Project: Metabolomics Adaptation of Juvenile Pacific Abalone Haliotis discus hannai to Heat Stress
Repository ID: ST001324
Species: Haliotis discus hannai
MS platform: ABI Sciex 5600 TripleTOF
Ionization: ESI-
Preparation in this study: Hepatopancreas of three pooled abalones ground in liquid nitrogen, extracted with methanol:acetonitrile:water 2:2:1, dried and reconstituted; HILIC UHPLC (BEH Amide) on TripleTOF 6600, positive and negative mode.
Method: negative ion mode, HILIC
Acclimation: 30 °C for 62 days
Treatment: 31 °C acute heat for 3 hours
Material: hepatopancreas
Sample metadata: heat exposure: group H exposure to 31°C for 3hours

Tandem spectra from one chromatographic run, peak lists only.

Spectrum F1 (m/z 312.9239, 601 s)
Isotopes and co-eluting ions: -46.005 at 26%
59.017	0.058
59.967	0.058
60.996	0.050
61.988	0.116
74.993	0.175
80.915	0.116
91.019	1.000
95.025	0.058
96.961	0.058
116.928	0.058
122.977	0.058
138.967	0.116
154.952	0.058
176.923	0.058
183.010	0.058
185.016	0.116
236.885	0.058
258.920	0.233
276.886	0.058
294.895	0.116
295.974	0.058
311.168	0.291

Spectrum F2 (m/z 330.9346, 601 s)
59.012	0.085
61.991	0.056
78.916	0.113
198.955	0.056
214.914	0.113
221.148	0.056
232.935	0.056
240.916	0.056
258.922	1.000
276.940	0.056
313.147	0.056
313.252	0.085

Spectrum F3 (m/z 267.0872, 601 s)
45.997	0.171
59.015	1.000
59.984	0.171
61.992	0.400
65.998	0.171
78.921	0.171
80.914	0.200
82.976	0.400
85.030	0.400
87.044	0.171
92.023	0.171
94.983	0.171
96.960	0.200
98.953	0.600
109.061	0.171
110.996	0.171
113.025	0.400
119.014	0.171
120.061	0.171
121.042	0.171
135.040	0.400
204.912	0.400

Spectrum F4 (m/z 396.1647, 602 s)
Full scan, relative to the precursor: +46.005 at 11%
61.989	0.326
69.002	0.140
85.003	0.140
86.027	0.140
92.930	0.140
96.956	0.140
113.022	0.140
119.020	0.140
124.010	0.140
126.013	0.140
126.909	0.140
197.094	0.326
274.883	0.163
275.888	0.163
292.179	0.163
292.890	0.163
311.166	1.000
312.186	0.326
317.892	0.163
319.885	0.163
352.330	0.163
377.821	0.163

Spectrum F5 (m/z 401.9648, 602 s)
61.989	1.000
106.983	0.286
119.950	0.286
121.028	0.286
122.977	0.286
124.010	0.667
125.070	0.286
127.044	0.286
138.979	0.286
146.972	0.286
153.052	0.286
258.919	0.333
275.051	0.286
275.888	0.286
277.021	0.286
282.059	0.333
282.956	0.667
317.865	0.333
318.883	0.333
328.172	0.333
340.866	0.667
383.910	0.333

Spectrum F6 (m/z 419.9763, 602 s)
43.000	0.073
61.991	0.085
96.960	0.085
116.923	0.171
122.971	0.085
124.005	1.000
124.881	0.073
126.026	0.073
133.066	0.073
136.034	0.073
143.970	0.073
258.922	0.171
300.118	0.085
317.890	0.085
319.880	0.171
320.879	0.085
337.897	0.085
341.873	0.171
343.890	0.171
365.833	0.085
383.879	0.256
401.819	0.085

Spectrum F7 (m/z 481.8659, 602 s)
61.990	1.000
110.980	0.428
112.922	0.428
124.008	0.500
146.960	0.428
165.896	0.428
166.990	0.428
202.083	0.428
214.900	0.428
215.020	0.428
218.936	0.428
228.066	0.428
318.893	0.500
360.920	0.500
362.869	1.000
363.834	0.500
396.842	0.500
401.858	0.500
403.844	0.500
420.845	0.500
445.857	1.000
463.773	0.500

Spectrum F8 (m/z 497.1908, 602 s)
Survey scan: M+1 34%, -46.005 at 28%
60.989	0.500
61.992	0.500
80.916	0.429
96.960	0.429
101.978	0.429
122.977	0.429
124.008	0.429
126.005	0.429
171.992	1.000
172.992	1.000
297.136	0.500
311.158	1.000
323.136	0.500
352.845	0.500
360.878	0.500
374.831	0.500
396.868	1.000
400.814	0.500
416.784	0.500
417.197	0.500
418.861	0.500
460.799	0.500

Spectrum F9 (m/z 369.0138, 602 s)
42.002	0.250
59.017	0.500
60.995	0.750
61.990	0.750
83.050	0.250
95.954	0.500
96.964	0.250
112.958	0.250
125.070	0.250
141.034	0.250
188.940	0.250
198.953	0.250
207.157	0.250
216.971	0.250
221.014	0.250
224.188	0.500
225.162	0.250
244.909	0.500
274.874	0.500
311.173	0.500
333.240	1.000
351.249	1.000

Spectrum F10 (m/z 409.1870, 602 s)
59.014	0.374
60.996	0.225
61.991	0.075
81.030	0.075
96.963	0.150
119.014	0.150
135.949	0.075
187.057	0.075
193.020	0.075
221.029	0.150
221.152	0.075
245.081	0.075
265.146	0.075
274.869	0.075
282.904	0.064
284.912	0.064
311.173	0.075
324.197	0.075
325.188	1.000
327.180	0.075
390.860	0.075
391.227	0.150

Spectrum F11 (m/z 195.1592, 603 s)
76.973	0.158
94.986	0.079
114.923	0.118
116.932	0.158
158.920	0.418
159.892	0.812
176.891	1.000

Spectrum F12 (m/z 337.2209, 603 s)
42.004	0.052
43.002	0.305
59.012	0.305
61.988	0.122
68.009	0.052
78.920	0.061
79.961	0.061
96.963	0.061
110.977	0.061
122.973	0.122
146.970	0.061
193.110	0.061
223.200	0.061
254.901	0.183
258.919	0.387
260.920	0.061
274.881	0.985
275.088	0.061
275.867	0.061
292.888	0.061
297.146	0.061
318.878	1.000

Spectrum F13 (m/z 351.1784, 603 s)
59.014	0.268
61.988	0.134
116.929	0.268
118.990	0.134
134.994	0.134
146.956	0.134
157.012	0.268
171.064	0.134
184.981	1.000
188.938	0.401
193.036	0.134
204.912	0.134
236.107	0.268
244.916	0.134
255.238	0.268
258.929	0.268
270.909	0.134
274.888	0.134
292.883	0.134
311.173	0.268
318.878	0.134
332.860	0.134

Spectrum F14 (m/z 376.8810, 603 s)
43.004	0.079
45.000	0.068
59.012	0.238
60.994	0.238
61.988	0.158
80.918	0.158
96.963	0.079
116.926	0.079
122.971	0.158
124.005	0.079
220.154	0.317
258.908	0.158
274.888	0.158
276.897	0.079
282.964	0.079
292.902	0.079
296.821	0.079
299.028	0.079
314.868	0.158
316.884	0.079
340.863	1.000
358.884	0.238

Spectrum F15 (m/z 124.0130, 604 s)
45.996	0.043
61.990	1.000
79.955	0.339

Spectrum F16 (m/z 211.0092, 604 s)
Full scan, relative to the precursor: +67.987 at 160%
59.011	0.428
61.990	1.000
69.034	0.428
77.967	0.500
79.956	1.000
80.968	0.428
83.015	0.428
85.004	0.428
96.957	0.428
107.013	0.428
112.014	0.428
115.016	0.428
119.016	0.428
122.022	0.428
124.007	0.428
132.925	0.428
135.005	0.428
136.939	0.500
138.971	0.428
174.893	1.000
192.901	0.500
193.010	0.500

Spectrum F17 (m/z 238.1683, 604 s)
42.000	0.273
61.989	1.000
63.992	0.136
74.993	0.117
80.966	0.117
81.951	0.136
82.068	0.117
83.050	0.117
84.046	0.117
94.003	0.117
94.994	0.136
96.960	0.117
97.991	0.117
110.974	0.117
113.013	0.117
116.937	0.117
117.931	0.117
120.054	0.117
122.058	0.117
123.024	0.117
124.050	0.117
177.032	0.136

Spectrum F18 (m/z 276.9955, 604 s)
43.000	0.050
196.970	0.050
214.908	0.104
240.905	0.271
258.917	1.000

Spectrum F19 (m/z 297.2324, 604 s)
42.000	0.107
59.016	0.213
79.957	0.320
80.919	0.107
83.049	0.107
94.990	0.107
96.958	0.213
119.014	0.107
122.976	0.827
127.007	0.107
141.038	0.107
149.011	0.213
180.982	0.107
183.010	1.000
184.019	0.320
195.144	0.213
197.031	0.107
198.031	0.213
201.992	0.107
234.951	0.213
239.077	0.213
264.988	0.213

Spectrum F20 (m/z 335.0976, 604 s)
59.016	0.600
61.992	0.200
84.049	0.400
87.005	0.200
109.065	0.200
119.014	0.400
126.057	0.400
162.956	0.200
188.934	0.800
197.092	0.600
215.055	0.200
228.943	0.200
232.930	0.200
234.912	0.200
256.963	0.400
258.922	1.000
260.922	0.800
262.905	0.200
265.043	0.400
271.071	0.200
297.165	0.400
316.921	0.400

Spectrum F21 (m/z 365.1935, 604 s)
59.011	1.000
60.994	1.000
61.981	0.500
78.914	0.428
85.031	0.428
85.997	0.428
94.976	0.428
96.967	0.500
118.918	0.428
119.033	0.428
122.976	0.500
124.007	0.500
125.109	0.428
126.904	0.428
131.034	0.428
137.941	0.428
138.967	0.428
146.963	0.428
151.035	0.428
319.212	0.500
335.298	0.500
346.928	0.500

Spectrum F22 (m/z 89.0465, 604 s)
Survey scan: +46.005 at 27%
41.004	1.000
43.020	1.000
45.005	0.428
57.986	0.428
60.975	0.428
73.011	0.500

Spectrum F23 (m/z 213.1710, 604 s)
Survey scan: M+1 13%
40.021	1.000
41.998	1.000
44.999	0.286
45.995	0.286
55.024	0.286
56.993	0.286
59.022	0.333
63.964	0.286
64.970	0.286
72.047	0.286
78.916	0.286
79.961	0.286
81.007	0.333
82.063	0.667
83.049	1.000
108.049	0.333
116.931	0.333
118.036	0.333
125.053	0.333
127.052	0.333
176.929	0.333
195.156	0.333

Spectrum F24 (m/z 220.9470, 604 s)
42.998	0.667
59.016	0.667
61.991	0.333
65.999	0.286
73.028	0.286
76.967	0.286
79.963	0.333
82.976	0.333
86.992	0.286
101.006	0.286
118.044	0.286
119.948	0.286
122.982	0.286
130.943	0.286
133.030	0.333
134.034	0.286
136.937	0.333
154.953	0.667
159.006	0.667
178.980	1.000
202.979	0.333
206.125	0.667

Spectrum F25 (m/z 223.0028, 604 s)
43.000	1.000
59.012	0.500
61.989	0.429
71.013	1.000
74.994	1.000
77.044	0.429
78.916	1.000
79.958	0.429
80.915	0.429
83.033	0.429
85.031	0.429
90.004	0.429
96.958	0.500
98.953	0.429
100.928	0.429
120.974	0.500
137.988	0.500
138.943	1.000
145.031	0.500
149.004	0.500
195.010	0.500
206.997	0.500

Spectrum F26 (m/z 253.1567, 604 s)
42.000	0.286
44.998	0.286
57.971	0.286
59.012	1.000
61.986	0.333
76.972	0.286
78.921	0.667
83.054	0.333
94.987	0.286
96.961	0.667
109.018	0.286
110.061	0.286
111.021	0.286
118.041	0.286
118.993	0.286
124.039	0.286
124.996	0.286
133.053	0.286
137.987	0.286
146.965	0.286
198.947	0.333
226.156	0.333

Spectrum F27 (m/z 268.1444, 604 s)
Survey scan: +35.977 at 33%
42.000	0.500
43.017	0.428
58.029	0.428
59.017	0.428
61.991	1.000
79.962	0.428
80.915	0.428
84.043	0.428
92.996	0.428
98.020	0.428
112.011	0.428
120.022	0.428
124.043	0.428
126.056	0.428
136.038	0.428
136.982	0.428
145.044	0.500
149.030	0.428
149.937	0.428
154.092	0.428
181.065	0.428
195.991	0.500

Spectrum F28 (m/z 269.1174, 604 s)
42.001	0.857
42.999	0.857
59.011	0.857
60.016	0.857
61.991	1.000
66.000	0.857
69.000	0.857
82.977	0.857
91.028	0.857
94.976	0.857
96.960	1.000
97.066	0.857
98.023	0.857
99.052	0.857
111.047	0.857
124.000	0.857
135.048	0.857
136.034	0.857
147.014	1.000
176.918	1.000
207.003	1.000
207.131	1.000

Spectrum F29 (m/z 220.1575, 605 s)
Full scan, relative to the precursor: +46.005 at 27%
42.001	0.500
59.022	0.429
61.992	1.000
66.004	0.429
67.998	0.429
76.971	0.429
79.957	0.429
96.963	0.429
119.025	0.429
124.010	0.429
133.064	0.429
143.071	0.429
146.004	0.429
148.045	0.500
196.905	0.429
201.965	0.429
205.131	1.000

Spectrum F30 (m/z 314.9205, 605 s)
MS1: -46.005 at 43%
59.015	0.090
61.991	0.090
74.988	0.134
91.022	0.179
93.019	0.090
109.940	0.045
149.009	0.134
151.039	0.045
206.993	0.045
214.916	0.090
215.906	0.045
220.129	0.045
223.032	1.000
225.001	0.045
232.922	0.090
254.971	0.090
255.235	0.384
258.924	0.134
264.985	0.134
281.024	0.090
296.889	0.090
297.044	0.179

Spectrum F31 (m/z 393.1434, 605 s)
59.015	1.000
60.989	0.128
78.919	0.128
94.983	0.128
96.960	0.256
124.008	0.128
136.991	0.128
157.019	0.128
221.135	0.128
223.018	0.128
236.105	0.128
248.966	0.128
253.033	0.128
258.919	0.256
274.878	0.256
275.881	0.128
280.986	0.128
292.888	0.128
297.145	0.128
309.166	0.256
311.168	0.256
356.836	0.384

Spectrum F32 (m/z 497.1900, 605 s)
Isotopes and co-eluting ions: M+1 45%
59.013	0.500
61.989	0.500
119.948	0.500
124.003	0.500
171.986	1.000
202.941	0.428
215.092	0.428
221.024	0.428
311.158	0.500
314.885	0.428
323.166	0.500
336.062	0.428
338.858	0.428
341.941	0.428
360.942	0.500
362.842	0.500
396.809	0.500
397.853	0.500
400.766	0.500
436.929	0.500
442.818	0.500
460.814	1.000

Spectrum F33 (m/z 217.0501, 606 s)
43.005	0.500
44.998	0.428
59.019	0.428
61.991	0.500
62.968	0.500
66.005	0.428
76.968	0.428
78.919	0.428
79.953	0.428
85.003	0.428
96.964	1.000
98.944	0.500
104.975	0.428
107.017	0.428
116.925	0.428
119.016	0.500
124.010	0.428
127.026	0.428
137.031	0.500
138.933	0.428
145.031	0.428
157.031	1.000

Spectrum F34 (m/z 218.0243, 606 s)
42.000	0.857
59.019	0.857
61.990	1.000
65.998	1.000
79.951	0.857
84.987	0.857
90.008	0.857
96.960	1.000
99.925	0.857
110.024	0.857
117.936	0.857
120.025	0.857
121.009	0.857
124.033	0.857
133.990	0.857
138.025	0.857
150.020	0.857
163.020	0.857
168.891	0.857
173.904	0.857
175.031	0.857
190.015	1.000

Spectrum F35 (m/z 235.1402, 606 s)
42.000	0.250
59.012	0.250
60.994	0.214
61.985	0.500
65.996	0.250
68.997	0.214
74.990	0.214
76.972	0.214
78.919	0.500
80.001	0.214
80.969	0.214
85.025	0.214
92.025	0.214
95.951	0.214
96.961	0.214
103.057	0.214
118.991	0.214
177.090	0.500
198.906	0.500
205.121	0.250
216.913	0.250
220.148	1.000

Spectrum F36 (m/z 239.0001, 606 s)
74.989	0.349
91.020	0.193
125.071	0.057
149.008	0.114
166.045	0.057
207.001	0.085
223.030	1.000

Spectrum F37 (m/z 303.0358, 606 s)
42.004	0.500
42.999	1.000
44.997	0.428
59.019	0.500
61.991	1.000
66.007	0.428
78.920	0.500
79.953	0.428
111.019	0.500
119.019	0.500
141.004	0.500
144.961	0.500
159.001	0.500
196.970	1.000
200.039	0.500
205.045	0.500
207.007	0.500
220.935	0.500
236.889	0.500
240.949	0.500
258.926	0.500
284.979	0.500

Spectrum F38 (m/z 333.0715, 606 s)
45.996	0.060
55.018	0.060
59.012	0.141
61.989	0.352
80.916	0.070
96.957	0.070
146.961	0.070
158.999	0.070
169.012	0.070
188.928	0.070
198.947	0.141
214.912	0.070
216.907	0.070
232.915	0.070
240.912	0.070
258.915	1.000
260.922	0.627
289.136	0.070
293.169	0.070
296.860	0.352
314.808	0.070
315.264	0.070

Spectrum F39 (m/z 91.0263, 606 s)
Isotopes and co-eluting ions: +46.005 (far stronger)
50.005	0.064
58.009	0.055
59.968	1.000
60.976	0.055
74.990	0.549
75.962	0.192

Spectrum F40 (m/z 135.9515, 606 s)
41.018	0.333
41.999	0.333
45.994	0.286
61.991	0.667
64.004	0.286
65.018	0.333
66.009	0.333
74.990	0.286
79.952	0.333
80.971	0.286
81.992	0.286
82.964	0.286
92.026	0.286
94.032	0.286
105.959	0.286
109.942	1.000
118.043	0.286
121.029	0.286

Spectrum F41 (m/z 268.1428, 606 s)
42.000	1.000
58.029	0.857
61.992	1.000
69.010	0.857
70.031	0.857
79.956	0.857
80.914	0.857
83.049	0.857
85.029	1.000
96.953	0.857
110.070	0.857
113.097	0.857
115.043	0.857
119.967	0.857
124.007	1.000
125.073	0.857
126.057	1.000
129.023	0.857
130.986	0.857
137.061	0.857
141.016	0.857
188.116	1.000

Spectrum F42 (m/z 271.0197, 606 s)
57.040	0.428
58.029	0.428
61.988	0.428
68.019	0.428
68.999	0.428
79.957	0.428
81.954	0.428
83.050	0.500
87.010	0.428
89.012	0.500
96.961	1.000
99.007	0.428
107.049	0.428
124.008	1.000
135.082	0.500
136.931	0.500
149.009	0.500
175.040	0.500
188.945	0.500
225.155	0.500
252.863	0.500
252.971	0.500

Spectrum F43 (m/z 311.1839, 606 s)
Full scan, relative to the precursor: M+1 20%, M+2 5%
59.018	0.048
61.992	0.048
170.005	0.048
183.008	1.000
184.017	0.119
197.031	0.048
198.036	0.048
274.878	0.276
297.155	0.071

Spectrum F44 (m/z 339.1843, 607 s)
42.000	0.142
43.002	0.071
59.011	0.142
60.992	0.071
61.988	1.000
79.957	0.071
96.961	0.071
119.046	0.071
126.054	0.071
183.012	0.668
184.029	0.071
197.025	0.142
198.951	0.071
219.069	0.071
220.951	0.071
226.162	0.071
254.982	0.142
258.874	0.071
258.992	0.071
276.879	0.356
311.161	0.715
320.889	0.214

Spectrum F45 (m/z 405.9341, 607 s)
43.000	0.197
59.012	0.056
61.988	0.131
72.991	0.056
78.919	0.066
80.921	0.056
95.013	0.056
96.956	0.056
98.958	0.056
108.901	0.056
119.016	0.066
122.033	0.056
122.971	0.066
124.005	0.131
125.068	0.056
183.014	0.066
268.089	0.066
284.967	0.066
302.880	0.131
339.202	1.000
343.867	0.066
387.896	0.131

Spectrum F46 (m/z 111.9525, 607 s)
41.014	0.095
42.002	0.095
50.004	0.095
63.971	0.081
68.015	0.081
79.958	1.000

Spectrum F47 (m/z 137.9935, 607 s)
41.997	0.080
45.996	0.161
54.932	0.069
58.031	0.080
60.965	0.080
61.986	0.069
65.004	0.069
65.998	0.080
69.007	0.069
75.963	0.080
76.971	0.321
77.970	1.000
78.919	0.069
79.958	0.241
80.962	0.069
92.031	0.080
94.029	0.080
94.981	0.080
95.978	0.241
96.956	0.161
108.024	0.161
111.937	0.161

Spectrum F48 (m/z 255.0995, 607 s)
41.999	1.000
80.916	0.124
154.944	0.062

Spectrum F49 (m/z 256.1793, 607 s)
41.999	0.500
42.998	0.500
59.013	0.500
79.956	0.500
80.920	0.429
83.049	0.500
88.039	0.429
95.985	0.429
96.964	0.500
98.032	0.429
109.065	0.429
110.032	0.429
124.007	0.429
125.073	0.429
134.986	0.429
154.944	0.429
166.025	0.429
183.132	0.429
185.010	0.429
213.031	0.500
220.141	1.000
238.160	0.500

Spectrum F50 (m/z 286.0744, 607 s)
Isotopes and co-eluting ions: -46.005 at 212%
42.000	0.333
59.015	1.000
60.017	0.667
61.991	0.333
64.006	0.286
72.010	0.286
87.998	0.286
98.013	0.286
99.020	0.286
109.940	0.286
124.007	0.667
126.037	0.333
143.084	0.286
158.024	0.286
166.018	0.333
174.004	0.286
176.062	0.286
179.985	0.286
184.078	0.286
186.051	0.286
199.171	0.286
207.153	0.286

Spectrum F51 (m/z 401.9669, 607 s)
59.015	0.333
61.990	0.333
79.956	0.333
80.920	0.286
96.958	0.286
105.949	0.286
108.045	0.286
119.950	0.286
121.943	0.286
124.008	1.000
129.068	0.286
146.968	0.333
158.999	0.286
161.108	0.286
164.940	0.286
169.092	0.286
179.045	0.286
200.091	0.286
206.115	0.286
209.164	0.286
340.210	0.333
383.904	0.667

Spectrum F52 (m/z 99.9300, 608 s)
42.003	0.045
59.967	0.135
75.967	0.045
76.971	1.000

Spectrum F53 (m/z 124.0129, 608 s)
45.995	0.076
61.989	1.000
79.956	0.607

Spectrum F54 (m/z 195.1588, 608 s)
41.012	0.171
44.998	0.171
57.039	0.171
59.010	0.171
59.964	0.171
60.991	0.400
61.993	0.171
66.012	0.171
75.961	0.171
76.971	0.800
79.956	1.000
94.980	0.600
96.962	0.200
108.021	0.200
109.034	0.171
110.020	0.171
114.924	0.400
116.923	0.800
132.931	0.200
158.923	0.600
159.892	0.800
176.897	0.800

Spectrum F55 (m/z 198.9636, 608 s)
43.001	1.000
56.996	0.286
59.012	0.333
61.993	0.286
69.038	0.286
71.016	0.286
75.964	0.286
76.970	0.286
78.917	0.286
79.955	0.333
81.030	0.286
83.049	0.286
91.055	0.286
94.977	0.286
96.962	0.667
99.010	0.286
111.084	0.286
116.925	0.333
135.041	0.286
136.075	0.286
171.045	0.333
180.978	0.667

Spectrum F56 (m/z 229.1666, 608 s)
41.999	0.428
56.997	1.000
58.009	0.500
59.015	1.000
59.986	0.500
60.995	1.000
61.991	0.428
66.006	0.428
72.042	0.428
79.961	0.500
81.035	0.500
82.973	1.000
96.989	1.000
107.062	0.500
122.971	1.000
125.075	1.000
137.980	0.500
158.019	0.500
185.046	0.500
193.137	0.500
207.153	0.500
225.157	0.500

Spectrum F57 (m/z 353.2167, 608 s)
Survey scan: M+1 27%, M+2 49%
59.015	0.250
60.997	0.214
61.994	0.214
79.955	0.500
84.024	0.214
96.960	0.500
99.924	0.214
109.039	0.214
110.900	0.214
112.932	0.250
119.011	0.214
122.973	0.214
126.912	0.214
129.017	0.214
135.929	0.214
139.112	0.214
142.051	0.214
143.041	0.214
149.009	0.214
164.053	0.214
166.957	0.214
297.148	1.000

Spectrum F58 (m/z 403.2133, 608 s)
60.992	0.428
61.992	0.500
72.994	0.428
80.916	0.428
96.960	0.428
122.977	0.428
124.002	0.500
138.048	0.428
143.010	0.428
146.972	0.428
157.014	0.428
167.082	0.428
175.066	0.428
179.057	0.428
180.931	0.428
221.150	0.428
227.996	0.428
248.935	0.500
302.885	0.500
317.897	1.000
353.201	0.500
384.876	1.000

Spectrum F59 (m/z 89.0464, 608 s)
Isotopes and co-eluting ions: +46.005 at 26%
41.006	1.000
43.021	1.000
44.999	0.428
57.985	0.428
73.010	0.500
89.043	0.428

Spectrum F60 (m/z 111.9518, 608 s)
41.012	0.090
41.999	0.090
44.012	0.077
50.006	0.077
68.996	0.077
76.959	0.077
79.956	1.000
81.062	0.077

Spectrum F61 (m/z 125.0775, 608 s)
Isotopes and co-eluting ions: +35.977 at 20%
41.005	0.333
41.999	0.667
45.000	0.286
61.989	0.667
62.984	0.333
68.994	0.286
79.960	0.667
81.950	1.000

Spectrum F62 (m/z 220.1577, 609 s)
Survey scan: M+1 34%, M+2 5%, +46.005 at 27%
42.002	0.154
50.004	0.132
61.991	0.309
66.009	0.132
79.962	0.132
86.030	0.132
90.035	0.132
92.048	0.132
93.067	0.132
96.957	0.132
100.080	0.132
124.013	0.154
134.070	0.132
139.990	0.132
140.849	0.132
147.062	0.132
148.050	0.463
149.057	0.132
155.945	0.309
177.095	0.154
204.978	0.154
205.121	1.000

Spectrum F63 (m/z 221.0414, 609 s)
42.999	1.000
59.016	1.000
59.988	0.428
61.990	1.000
65.998	0.428
69.032	0.428
76.961	0.500
96.956	1.000
98.950	0.500
101.027	0.500
121.011	0.500
122.973	0.500
141.003	0.500
149.004	0.500
151.015	0.500
158.997	1.000
160.014	0.500
166.988	1.000
178.980	1.000
203.021	0.500
205.121	1.000
206.123	1.000
